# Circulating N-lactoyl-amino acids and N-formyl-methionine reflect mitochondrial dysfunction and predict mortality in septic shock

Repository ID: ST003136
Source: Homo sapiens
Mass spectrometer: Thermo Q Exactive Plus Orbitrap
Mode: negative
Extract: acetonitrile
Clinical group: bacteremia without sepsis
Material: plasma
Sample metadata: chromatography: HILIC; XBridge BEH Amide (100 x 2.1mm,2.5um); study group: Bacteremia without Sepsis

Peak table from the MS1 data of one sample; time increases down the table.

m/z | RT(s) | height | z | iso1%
109.041 | 407 | 7.0e4 | - | -
391.009 | 408 | 3.0e5 | - | -
209.030 | 408 | 2.5e5 | - | -
403.100 | 408 | 2.3e5 | - | -
636.085 | 408 | 1.4e5 | - | -
126.017 | 408 | 1.2e5 | - | -
156.023 | 408 | 1.1e5 | - | -
411.032 | 408 | 8.7e4 | - | -
114.020 | 408 | 8.4e4 | - | -
238.093 | 408 | 5.2e4 | - | -
127.001 | 408 | 5.2e4 | - | -
919.229 | 408 | 4.2e4 | - | -
307.078 | 409 | 5.8e5 | 1 | 8
103.040 | 409 | 4.3e5 | - | -
205.035 | 409 | 3.6e5 | - | -
314.055 | 409 | 9.1e4 | - | -
143.021 | 409 | 8.9e4 | - | -
98.956 | 409 | 7.7e4 | - | -
181.045 | 409 | 7.4e4 | - | -
396.083 | 409 | 5.6e4 | - | -
936.196 | 409 | 4.6e4 | - | -
666.089 | 409 | 4.6e4 | - | -
979.156 | 409 | 3.1e4 | - | -
703.032 | 410 | 1.2e5 | - | -
130.087 | 410 | 5.7e4 | - | -
391.046 | 410 | 5.5e4 | - | -
995.123 | 410 | 4.4e4 | - | -
85.030 | 411 | 3.4e5 | - | -
305.063 | 411 | 1.8e5 | - | -
272.071 | 411 | 1.8e5 | - | -
121.030 | 411 | 1.5e5 | - | -
283.264 | 411 | 8.6e4 | - | -
407.090 | 411 | 6.8e4 | - | -
189.588 | 411 | 4.3e4 | - | -
527.023 | 411 | 3.9e4 | - | -
217.016 | 411 | 3.9e4 | - | -
281.249 | 411 | 3.8e4 | - | -
103.040 | 412 | 4.6e5 | - | -
85.030 | 412 | 2.9e5 | - | -
91.030 | 412 | 2.4e5 | - | -
389.061 | 412 | 1.2e5 | - | -
293.998 | 412 | 1.1e5 | - | -
74.025 | 412 | 1.0e5 | - | -
224.073 | 412 | 9.4e4 | - | -
401.069 | 412 | 7.8e4 | - | -
250.987 | 412 | 7.7e4 | - | -
348.006 | 412 | 3.8e4 | - | -
160.911 | 412 | 3.6e4 | - | -
521.056 | 412 | 3.3e4 | - | -
385.007 | 412 | 3.1e4 | - | -
74.033 | 412 | 3.1e4 | - | -
115.051 | 412 | 3.0e4 | - | -
449.153 | 414 | 6.1e5 | 1 | 16
87.009 | 414 | 5.5e5 | - | -
294.993 | 414 | 4.7e5 | 1 | 7
433.014 | 414 | 3.2e5 | 1 | 14
687.067 | 414 | 1.1e5 | - | -
627.138 | 414 | 1.0e5 | - | -
725.016 | 414 | 6.7e4 | - | -
280.043 | 414 | 5.8e4 | - | -
709.049 | 414 | 5.5e4 | - | -
372.971 | 414 | 5.4e4 | - | -
158.989 | 414 | 4.9e4 | - | -
192.467 | 414 | 4.1e4 | - | -
130.023 | 414 | 4.1e4 | - | -
189.589 | 414 | 3.8e4 | - | -
704.036 | 414 | 3.6e4 | - | -
763.057 | 414 | 3.1e4 | - | -
741.076 | 414 | 3.0e4 | - | -
116.025 | 414 | 2.9e4 | - | -
96.970 | 415 | 7.3e5 | - | -
156.991 | 415 | 6.0e5 | - | -
665.085 | 415 | 1.7e5 | - | -
337.040 | 415 | 6.0e4 | - | -
190.988 | 415 | 6.0e4 | - | -
300.005 | 415 | 4.5e4 | - | -
541.022 | 415 | 4.3e4 | - | -
242.985 | 415 | 3.6e4 | - | -
530.031 | 415 | 3.6e4 | - | -
84.009 | 415 | 3.6e4 | - | -
147.030 | 416 | 4.2e5 | - | -
85.005 | 416 | 2.8e5 | - | -
515.018 | 416 | 7.9e4 | - | -
118.942 | 416 | 7.0e4 | - | -
335.157 | 416 | 6.3e4 | - | -
290.919 | 416 | 5.3e4 | - | -
341.178 | 416 | 4.1e4 | - | -
671.102 | 416 | 3.7e4 | - | -
113.013 | 416 | 3.5e4 | - | -
538.015 | 416 | 3.3e4 | - | -
91.030 | 417 | 2.4e5 | - | -
117.016 | 417 | 1.1e5 | - | -
196.976 | 417 | 9.5e4 | - | -
191.002 | 417 | 5.9e4 | - | -
299.156 | 417 | 5.1e4 | - | -
152.047 | 417 | 4.4e4 | - | -
80.012 | 417 | 3.5e4 | - | -
628.141 | 417 | 3.4e4 | - | -
590.007 | 417 | 3.4e4 | - | -
213.078 | 417 | 3.1e4 | - | -
